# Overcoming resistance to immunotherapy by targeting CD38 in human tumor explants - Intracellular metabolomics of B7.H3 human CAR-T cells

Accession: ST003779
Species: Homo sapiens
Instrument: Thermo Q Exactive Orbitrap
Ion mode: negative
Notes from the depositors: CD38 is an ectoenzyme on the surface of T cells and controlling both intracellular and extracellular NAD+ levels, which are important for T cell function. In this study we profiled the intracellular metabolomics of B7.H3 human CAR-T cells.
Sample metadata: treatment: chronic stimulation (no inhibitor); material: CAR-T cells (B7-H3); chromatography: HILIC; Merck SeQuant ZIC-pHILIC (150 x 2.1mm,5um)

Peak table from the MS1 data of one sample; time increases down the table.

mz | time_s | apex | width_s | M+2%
350.040 | 582 | 1.6e5 | 9 | -
331.062 | 582 | 1.5e5 | 7 | -
152.980 | 582 | 1.5e5 | 15 | -
171.029 | 583 | 1.2e6 | 13 | -
153.019 | 583 | 7.3e5 | 14 | -
258.920 | 583 | 5.6e5 | 16 | -
141.019 | 583 | 3.9e5 | 20 | -
183.029 | 583 | 2.3e5 | 29 | -
193.035 | 583 | 2.1e5 | 27 | -
467.067 | 583 | 1.4e5 | 13 | -
203.019 | 584 | 1.1e6 | 16 | -
104.035 | 584 | 1.0e6 | 12 | -
201.040 | 584 | 9.8e5 | 22 | -
236.987 | 584 | 4.1e5 | 15 | -
185.009 | 584 | 3.1e5 | 19 | -
289.067 | 584 | 2.3e5 | 22 | -
332.975 | 584 | 2.3e5 | 17 | -
351.037 | 584 | 1.9e5 | 19 | -
364.057 | 584 | 1.9e5 | 14 | -
382.100 | 584 | 1.8e5 | 10 | -
108.042 | 585 | 1.2e6 | 12 | -
343.030 | 585 | 1.0e6 | 17 | -
74.025 | 585 | 9.4e5 | 14 | -
365.053 | 585 | 7.3e5 | 15 | -
77.028 | 585 | 4.3e5 | 10 | -
324.065 | 585 | 2.3e5 | 30 | -
197.056 | 585 | 1.7e5 | 16 | -
295.066 | 585 | 1.6e5 | 38 | -
320.062 | 586 | 6.3e5 | 23 | -
236.030 | 586 | 5.7e5 | 9 | -
255.061 | 586 | 4.2e5 | 23 | -
362.109 | 586 | 3.3e5 | 23 | -
427.035 | 586 | 2.8e5 | 20 | -
377.072 | 586 | 2.8e5 | 30 | -
153.066 | 586 | 2.4e5 | 22 | -
318.022 | 586 | 2.3e5 | 10 | -
305.032 | 586 | 1.7e5 | 17 | -
314.965 | 587 | 4.2e5 | 21 | -
344.975 | 587 | 4.0e5 | 15 | -
110.985 | 587 | 3.1e5 | 10 | -
